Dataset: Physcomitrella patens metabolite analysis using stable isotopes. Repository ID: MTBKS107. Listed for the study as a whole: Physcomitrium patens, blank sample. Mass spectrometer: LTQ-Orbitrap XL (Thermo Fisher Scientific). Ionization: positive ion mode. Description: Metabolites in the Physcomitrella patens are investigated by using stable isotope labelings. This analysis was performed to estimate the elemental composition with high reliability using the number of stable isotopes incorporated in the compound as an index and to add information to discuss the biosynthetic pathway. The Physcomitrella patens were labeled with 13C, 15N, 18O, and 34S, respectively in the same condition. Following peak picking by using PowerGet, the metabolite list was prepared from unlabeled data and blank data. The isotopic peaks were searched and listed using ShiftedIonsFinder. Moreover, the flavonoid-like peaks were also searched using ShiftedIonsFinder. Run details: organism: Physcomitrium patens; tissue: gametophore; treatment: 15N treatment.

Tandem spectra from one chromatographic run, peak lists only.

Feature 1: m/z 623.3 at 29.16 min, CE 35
401.2:3 413.2:1 431.4:4 440.7:2 441.4:6 457.2:3 458.5:5 459.2:17 467.2:4 472.4:1 473.1:4 484.4:1 485.2:6 576.2:2 577.2:11 587.2:2 594.6:15 595.2:33 604.5:23 605.2:100

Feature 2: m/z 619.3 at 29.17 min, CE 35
398.2:3 428.3:4 438.2:6 454.2:2 456.2:19 464.2:5 470.1:5 481.3:2 482.2:6 573.2:9 583.2:1 591.1:36 601.2:100

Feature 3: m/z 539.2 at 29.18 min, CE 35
173.1:4 179.2:11 189.2:37 190.2:4 192.2:3 197.1:73 198.3:6 207.1:100 208.2:12 215.3:4 217.3:4 231.1:6 235.0:4 255.2:5 273.1:43 274.2:8 291.2:36 292.3:4 315.2:4 419.2:4 437.2:5 445.1:5 455.2:73 456.2:13 481.2:9 495.3:7 503.1:4 521.2:15

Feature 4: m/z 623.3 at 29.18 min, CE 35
401.2:4 413.4:1 430.6:1 431.3:4 440.4:1 441.3:8 457.3:3 458.3:3 459.2:21 467.1:6 473.2:4 484.4:2 485.2:6 576.2:2 577.3:11 587.5:1 594.3:10 595.2:39 604.3:21 605.2:100

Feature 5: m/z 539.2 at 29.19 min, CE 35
174.2:5 179.1:9 180.2:7 189.1:36 190.1:30 197.1:84 198.2:45 207.1:83 208.1:77 215.1:6 231.1:6 232.0:7 256.3:5 273.2:29 274.2:48 291.3:25 292.2:33 316.3:4 412.2:5 420.2:5 438.2:5 446.2:6 455.2:28 456.2:100 482.3:15 496.2:11 504.1:7 522.2:28

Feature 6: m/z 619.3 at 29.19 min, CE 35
398.2:3 410.3:1 428.2:4 438.2:6 454.2:3 456.2:22 464.2:4 470.1:6 480.7:2 481.4:6 482.3:6 573.3:10 583.4:1 591.2:41 601.1:100

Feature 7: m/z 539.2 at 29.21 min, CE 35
159.2:4 179.2:13 189.2:41 190.2:6 192.2:4 197.1:83 198.3:6 207.1:100 208.2:12 213.1:4 215.2:6 231.1:8 233.2:4 234.8:5 255.2:6 273.2:47 274.2:10 291.1:45 292.2:6 315.0:5 437.2:6 445.1:5 455.2:76 456.2:15 481.2:11 503.2:6 521.1:22 522.2:4

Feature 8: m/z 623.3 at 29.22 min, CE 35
263.1:1 401.4:3 413.3:1 431.3:5 440.6:2 441.2:7 455.1:1 456.7:1 457.3:3 458.7:8 459.4:19 467.1:6 472.4:1 473.1:5 484.2:1 485.2:6 576.4:2 577.3:9 587.2:2 594.6:15 595.3:31 604.4:20 605.3:100

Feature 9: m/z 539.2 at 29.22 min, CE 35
174.1:6 179.1:10 180.1:6 189.1:36 190.2:38 197.1:74 198.2:52 207.1:100 208.1:82 256.1:9 273.1:34 274.2:59 291.1:27 292.2:49 315.2:6 316.3:9 394.1:5 420.2:7 438.3:8 445.2:5 446.2:13 454.6:5 455.6:49 456.3:90 482.0:16 496.2:12 504.1:14 522.2:42

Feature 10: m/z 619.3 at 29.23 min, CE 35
398.3:2 410.2:1 428.3:5 438.2:6 452.2:1 454.2:2 456.2:20 464.2:5 469.7:2 470.3:3 480.1:2 481.2:20 482.2:6 573.3:8 583.2:2 591.2:43 601.2:100

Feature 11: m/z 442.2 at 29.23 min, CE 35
149.1:4 176.2:20 177.0:47 230.8:7 247.1:11 248.3:9 249.0:35 275.1:10 275.8:20 293.1:10 294.2:13 311.2:9 316.8:8 333.0:6 334.6:4 350.9:54 354.1:9 357.1:12 358.1:12 368.0:15 368.9:98 395.4:7 396.3:5 423.2:49 423.8:12 424.5:100 432.6:7 433.4:5

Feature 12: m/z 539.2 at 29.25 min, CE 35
161.2:3 174.2:3 179.1:9 189.1:32 190.2:4 197.1:69 198.2:5 207.2:100 208.2:10 215.1:5 223.2:3 231.1:7 255.2:6 273.1:47 274.2:7 291.1:40 292.1:4 315.3:6 419.1:4 437.3:3 445.2:5 455.2:66 456.4:13 481.2:9 495.4:5 503.2:6 521.2:20 522.2:3

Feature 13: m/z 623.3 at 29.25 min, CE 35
263.2:1 307.2:1 401.1:4 413.3:1 431.3:5 439.2:1 440.3:1 441.3:7 457.2:3 458.6:7 459.3:19 466.5:1 467.3:5 473.2:5 484.4:2 485.2:7 576.3:2 577.3:13 587.3:1 594.4:9 595.2:43 604.4:24 605.2:100

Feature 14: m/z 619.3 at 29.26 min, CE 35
398.2:4 410.3:1 428.3:3 438.2:7 452.1:2 454.3:2 456.2:21 464.2:4 470.1:4 481.1:38 482.1:7 573.3:9 583.0:1 591.3:44 601.2:100

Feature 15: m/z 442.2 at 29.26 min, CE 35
175.9:6 176.9:58 201.1:5 231.1:4 247.1:9 248.9:39 275.4:8 276.2:4 292.9:6 294.0:11 304.5:4 311.1:9 316.8:14 319.1:4 350.2:6 350.9:39 353.9:6 357.2:9 358.3:9 368.0:6 368.9:83 396.3:4 405.6:5 406.5:4 422.9:27 423.7:31 424.4:100 433.0:5

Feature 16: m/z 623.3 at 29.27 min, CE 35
401.3:2 402.3:2 431.2:2 432.1:3 441.2:2 442.3:5 458.3:3 459.3:8 460.2:15 467.2:1 468.2:3 473.1:2 474.2:3 485.1:2 486.1:4 560.3:1 577.2:1 578.3:9 588.3:2 595.5:6 596.2:36 606.1:100

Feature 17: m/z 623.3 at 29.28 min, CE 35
307.2:5 400.6:1 401.4:3 431.2:5 441.3:7 442.2:2 457.2:4 458.2:5 459.2:20 460.2:5 467.2:3 473.2:5 483.4:3 484.4:2 485.2:6 486.1:2 575.3:2 576.5:3 577.3:8 578.2:3 593.1:4 594.1:9 595.3:35 596.3:11 603.2:19 604.4:36 605.3:100 606.2:24

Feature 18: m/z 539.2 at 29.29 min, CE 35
159.1:3 161.1:3 179.2:11 189.2:41 191.1:3 192.2:4 197.2:79 207.2:100 213.2:4 215.1:6 217.2:4 223.2:3 231.1:10 233.2:3 255.2:10 273.2:51 291.1:50 297.2:4 315.4:7 411.1:3 419.3:6 437.3:6 444.9:6 455.2:89 481.3:11 495.2:10 503.2:6 521.1:27

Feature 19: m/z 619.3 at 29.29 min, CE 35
398.3:4 410.3:1 428.2:4 437.7:1 438.3:6 452.2:3 454.2:3 455.6:2 456.3:18 464.3:5 468.2:1 470.2:6 480.3:9 481.2:54 482.2:8 573.2:10 583.2:1 591.2:45 601.2:100

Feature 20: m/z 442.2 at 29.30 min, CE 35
176.2:15 177.0:43 231.0:6 247.1:8 249.0:33 275.3:7 276.1:13 293.2:7 294.0:12 299.1:6 311.2:11 316.9:11 351.0:54 354.2:5 357.2:5 358.2:11 368.0:19 368.9:69 395.6:5 401.4:10 406.1:8 413.7:5 419.3:7 421.6:5 423.2:52 424.3:100 425.0:24 432.8:9

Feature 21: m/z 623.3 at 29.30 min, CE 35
401.2:2 402.2:2 431.3:2 432.3:4 441.3:3 442.2:7 457.3:1 458.3:3 459.2:10 460.2:19 467.2:2 468.2:4 473.2:2 474.3:4 485.2:2 486.2:6 560.5:1 577.7:4 578.4:9 588.4:2 595.7:17 596.3:33 605.5:15 606.3:100 615.0:1

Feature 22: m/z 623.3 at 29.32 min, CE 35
307.2:4 401.3:4 413.3:2 431.3:5 440.5:2 441.3:6 457.2:3 458.2:5 459.2:19 460.3:5 467.2:3 472.6:2 473.3:4 483.2:4 484.3:2 485.2:7 486.2:2 576.6:4 577.3:6 578.3:3 593.2:5 594.3:10 595.3:33 596.3:11 603.4:17 604.4:31 605.3:100 606.3:21

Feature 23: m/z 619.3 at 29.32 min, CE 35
398.3:3 410.3:1 428.2:4 437.7:2 438.3:5 452.2:2 453.2:1 454.3:3 456.2:23 464.1:4 470.3:4 480.4:11 481.2:49 482.2:6 572.8:2 573.4:8 583.2:1 591.2:38 601.2:100

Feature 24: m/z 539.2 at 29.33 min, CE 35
161.2:4 173.2:4 179.2:10 189.1:38 192.2:3 197.2:58 207.2:100 213.2:3 215.2:6 217.1:3 223.2:3 231.1:6 233.2:3 235.0:4 255.3:6 273.2:48 291.2:44 314.4:4 315.4:7 419.3:3 437.1:4 445.1:5 455.2:65 481.3:8 485.3:2 495.2:6 503.2:7 521.2:28

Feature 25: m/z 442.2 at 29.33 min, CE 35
176.9:35 247.2:11 249.0:31 275.1:7 276.0:18 294.1:7 297.1:4 298.9:7 311.2:19 312.3:5 315.9:5 316.8:12 320.3:5 334.5:5 349.6:5 350.9:49 353.9:6 358.1:7 368.1:7 368.8:71 396.3:5 398.2:5 401.3:10 406.1:8 423.0:15 423.7:20 424.6:100 433.1:9

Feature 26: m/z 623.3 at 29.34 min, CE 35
401.1:2 402.3:3 414.2:1 431.3:2 432.3:4 440.3:1 441.3:4 442.4:7 457.3:2 458.4:4 459.2:11 460.2:21 467.3:2 468.3:4 473.2:3 474.2:5 485.1:5 486.1:6 577.3:2 578.2:12 588.2:1 595.3:10 596.2:48 605.6:23 606.3:100

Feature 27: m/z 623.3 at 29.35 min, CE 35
307.2:3 401.3:4 431.2:5 440.4:2 441.2:7 442.3:3 457.2:4 458.3:7 459.3:20 460.1:5 467.2:4 472.3:2 473.2:5 483.3:4 484.2:3 485.2:7 486.2:2 576.3:2 577.2:8 578.3:3 593.2:4 594.3:10 595.2:35 596.3:10 603.2:11 604.3:32 605.2:100 606.2:22

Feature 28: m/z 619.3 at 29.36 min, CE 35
398.2:4 410.3:1 428.3:5 438.3:6 452.3:1 454.3:2 456.2:23 464.2:5 470.2:5 481.1:37 482.2:7 573.3:9 583.4:1 591.2:40 601.2:100

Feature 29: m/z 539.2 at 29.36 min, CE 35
159.1:2 163.1:2 179.1:13 181.2:3 189.1:47 192.2:3 197.1:53 207.2:100 213.2:3 215.1:3 217.2:2 231.1:3 235.0:3 255.3:6 273.1:52 291.2:50 314.7:6 315.4:5 411.2:3 437.4:2 445.1:2 455.3:52 481.3:6 495.3:5 503.3:9 520.1:2 521.2:19 530.3:2

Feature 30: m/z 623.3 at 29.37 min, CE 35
401.3:1 402.3:2 414.3:1 431.1:2 432.3:4 441.3:3 442.3:6 458.2:3 459.2:9 460.2:20 467.2:2 468.3:4 472.9:3 474.1:5 485.1:3 486.1:6 560.1:2 577.4:1 578.2:11 580.3:1 588.2:2 595.3:6 596.2:46 605.5:13 606.2:100

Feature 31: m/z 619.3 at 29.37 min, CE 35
398.1:1 399.3:3 428.3:2 429.3:3 438.4:3 439.3:6 454.6:2 455.5:2 456.2:8 457.2:17 464.2:2 465.2:4 470.3:2 471.3:3 481.2:7 482.1:24 483.2:8 573.3:1 574.3:11 584.1:2 591.3:9 592.2:38 602.1:100 603.1:1 611.2:1

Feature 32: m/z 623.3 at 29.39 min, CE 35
307.3:2 357.1:2 401.3:3 431.3:4 440.4:2 441.3:7 457.3:4 458.4:7 459.2:17 460.2:5 467.0:5 471.1:2 472.5:3 473.2:3 483.1:12 484.2:5 485.2:5 576.4:2 577.3:8 578.2:3 593.2:5 594.4:11 595.2:35 596.3:10 603.5:19 604.5:27 605.2:100 606.2:23

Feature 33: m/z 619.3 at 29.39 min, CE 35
398.1:3 410.3:2 428.2:5 438.2:6 452.3:1 454.2:2 456.2:22 464.3:5 469.7:2 470.3:5 480.2:2 481.2:18 482.2:7 573.2:9 583.2:2 591.2:40 601.1:100

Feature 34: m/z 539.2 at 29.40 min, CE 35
161.1:5 163.1:2 173.1:3 179.1:15 181.2:3 189.2:36 192.2:3 197.2:55 207.2:100 215.2:4 217.1:3 231.1:3 233.3:3 235.0:4 255.3:8 273.2:58 291.1:55 314.5:3 315.2:6 437.3:3 445.1:4 455.2:48 481.3:5 494.4:2 495.3:3 503.2:4 520.1:2 521.3:15

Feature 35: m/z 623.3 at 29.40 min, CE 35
401.2:1 402.3:2 431.3:1 432.3:4 440.3:1 441.2:3 442.3:5 457.3:1 458.3:2 459.3:8 460.2:15 467.4:2 468.2:3 473.2:1 474.2:3 485.3:3 486.3:6 577.3:2 578.2:10 588.2:2 595.5:12 596.3:37 606.1:100

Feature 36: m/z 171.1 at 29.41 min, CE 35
59.0:2 60.1:4 72.0:15 73.0:9 89.0:100 90.1:63 126.2:1 130.9:2 142.2:1 154.1:2 155.1:8

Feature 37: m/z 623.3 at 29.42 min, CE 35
357.0:3 401.3:4 431.2:5 441.2:6 442.2:2 457.2:4 458.2:6 459.2:21 460.2:4 465.2:2 467.2:6 471.3:4 473.2:5 474.2:2 483.1:25 484.2:9 485.2:6 576.4:3 577.3:7 578.3:3 593.4:5 594.3:9 595.2:35 596.3:10 603.2:15 604.3:31 605.3:100 606.2:18

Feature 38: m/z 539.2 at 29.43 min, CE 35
159.1:2 161.0:3 163.3:2 171.2:2 173.2:3 174.2:2 179.1:13 181.2:3 189.1:36 192.2:4 197.2:47 207.2:100 213.2:3 215.2:4 217.2:3 231.3:3 235.1:3 255.3:4 273.2:56 291.1:52 314.4:4 315.4:6 437.3:3 455.3:35 481.2:3 495.2:2 503.2:6 521.2:16

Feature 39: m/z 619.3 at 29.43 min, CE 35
398.2:4 410.2:1 428.2:5 438.2:8 452.2:1 454.2:3 456.2:25 464.3:5 469.3:2 470.2:7 480.2:3 481.2:16 482.2:9 572.5:1 573.3:10 583.4:1 587.2:1 591.2:46 600.3:10 601.2:100

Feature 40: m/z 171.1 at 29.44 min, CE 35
72.0:18 73.1:9 89.0:100 90.0:61 126.1:1 154.1:1 155.1:3

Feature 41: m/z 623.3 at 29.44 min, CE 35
401.2:2 402.3:3 431.1:2 432.4:4 441.4:2 442.3:5 457.3:1 458.3:3 459.3:9 460.3:16 467.5:1 468.4:4 473.2:2 474.2:4 485.1:3 486.1:7 578.2:15 588.3:1 595.5:12 596.3:40 606.2:100

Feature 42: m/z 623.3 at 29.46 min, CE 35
333.2:4 357.3:3 401.1:6 431.4:4 441.3:7 442.2:3 457.2:4 458.2:5 459.2:24 460.3:7 465.1:3 467.2:5 471.2:7 472.4:4 473.2:4 483.2:42 484.1:11 485.2:9 577.1:12 578.3:4 593.2:6 594.4:12 595.3:37 596.3:12 603.2:22 604.4:36 605.2:100 606.2:23

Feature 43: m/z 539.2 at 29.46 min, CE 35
159.2:2 161.2:4 163.1:2 173.2:3 179.2:13 181.2:3 189.2:43 192.2:3 197.1:55 207.1:100 213.2:2 215.2:2 217.1:4 231.1:5 235.0:3 255.1:7 273.2:65 291.1:58 314.4:4 315.3:9 419.3:3 437.1:4 455.2:38 481.2:2 495.3:3 503.1:8 520.6:6 521.3:16

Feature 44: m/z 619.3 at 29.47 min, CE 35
398.2:3 410.3:1 428.2:4 438.2:7 454.2:3 456.2:19 464.2:4 469.4:2 470.3:5 480.1:3 481.2:13 482.2:10 573.2:9 583.3:2 587.2:2 591.2:39 601.1:100

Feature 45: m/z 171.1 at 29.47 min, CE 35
72.0:19 73.1:9 89.0:100 90.0:62 126.1:1 130.9:1 154.1:1 155.1:4

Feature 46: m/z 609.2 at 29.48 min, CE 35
291.3:4 317.2:15 427.3:3 443.2:4 444.4:2 445.2:16 453.2:2 454.4:3 455.3:18 470.2:11 471.2:100 472.3:2 547.3:2 563.3:2 565.4:1 577.2:2 581.2:7 590.4:4 591.3:16

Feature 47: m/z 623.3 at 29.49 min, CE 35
333.2:3 401.2:3 431.3:5 441.3:6 457.3:4 458.3:5 459.2:16 460.3:5 465.2:2 467.3:4 471.1:5 472.3:3 473.2:6 483.2:37 484.2:10 485.1:8 486.2:3 577.3:10 578.3:4 587.2:2 593.3:5 594.4:11 595.2:35 596.2:12 603.2:16 604.3:27 605.2:100 606.3:25

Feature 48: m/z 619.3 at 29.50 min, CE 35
398.2:3 410.4:1 428.2:4 438.2:7 454.3:3 456.2:25 464.3:5 469.4:2 470.2:6 480.2:3 481.2:13 482.1:10 573.4:10 583.4:2 587.2:2 591.2:46 600.4:14 601.2:100

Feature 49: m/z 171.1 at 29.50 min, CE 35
59.1:2 60.1:2 72.0:17 73.1:8 89.0:100 90.1:61 126.0:1 131.0:2 154.0:2 155.0:6

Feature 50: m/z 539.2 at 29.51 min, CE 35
161.1:3 174.1:3 179.2:17 181.0:4 189.1:44 192.2:4 197.1:62 207.2:100 215.2:4 217.2:5 231.1:7 233.1:4 237.2:3 255.2:10 273.2:63 291.2:58 314.2:3 315.3:22 419.2:3 455.2:51 485.3:3 493.2:3 495.3:6 503.1:12 520.4:7 521.2:33 522.4:3 530.0:6

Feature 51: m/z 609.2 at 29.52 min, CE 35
291.2:4 317.1:15 427.2:4 443.2:3 444.5:2 445.2:16 453.2:2 455.1:21 471.1:100 472.1:2 547.2:3 563.4:3 565.2:4 573.3:1 577.1:2 581.2:9 591.1:24 599.9:1
